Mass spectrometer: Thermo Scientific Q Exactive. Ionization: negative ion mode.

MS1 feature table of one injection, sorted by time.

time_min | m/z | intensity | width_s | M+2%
14.13 | 224.165 | 3.9e5 | 12 | -
14.13 | 252.892 | 3.6e5 | 18 | -
14.13 | 337.054 | 3.5e5 | 10 | -
14.13 | 171.006 | 2.8e5 | 16 | -
14.13 | 154.122 | 2.7e5 | 10 | -
14.13 | 578.008 | 2.7e5 | 13 | -
14.13 | 350.869 | 2.3e5 | 16 | -
14.13 | 435.031 | 2.0e5 | 10 | -
14.13 | 263.097 | 1.7e5 | 6 | -
14.13 | 375.010 | 1.5e5 | 10 | -
14.13 | 197.048 | 1.5e5 | 12 | -
14.13 | 388.911 | 1.2e5 | 13 | -
14.13 | 289.995 | 1.1e5 | 16 | -
14.13 | 356.940 | 9.5e4 | 10 | -
14.16 | 313.080 | 7.6e5 | 8 | -
14.16 | 284.098 | 7.6e5 | 12 | -
14.16 | 323.028 | 6.2e5 | 13 | -
14.16 | 110.072 | 4.5e5 | 16 | -
14.16 | 343.024 | 4.3e5 | 8 | -
14.16 | 281.107 | 3.8e5 | 15 | -
14.16 | 298.114 | 3.5e5 | 10 | -
14.16 | 155.059 | 3.0e5 | 13 | -
14.16 | 242.070 | 3.0e5 | 5 | -
14.16 | 137.035 | 2.7e5 | 15 | -
14.16 | 184.092 | 2.4e5 | 42 | -
14.16 | 196.074 | 2.3e5 | 13 | -
14.16 | 277.033 | 2.1e5 | 10 | -
14.16 | 276.972 | 2.0e5 | 13 | -
14.16 | 334.125 | 1.8e5 | 20 | -
14.16 | 124.007 | 1.8e5 | 8 | -
14.16 | 431.036 | 1.6e5 | 8 | -
14.16 | 125.024 | 1.6e5 | 11 | -
14.16 | 253.086 | 1.5e5 | 7 | -
14.16 | 573.039 | 1.4e5 | 7 | -
14.16 | 178.979 | 1.4e5 | 10 | -
14.16 | 307.114 | 1.4e5 | 10 | -
14.16 | 242.051 | 9.6e4 | 10 | -
14.19 | 623.002 | 7.9e5 | 8 | -
14.19 | 120.012 | 6.7e5 | 8 | -
14.19 | 292.020 | 6.5e5 | 8 | -
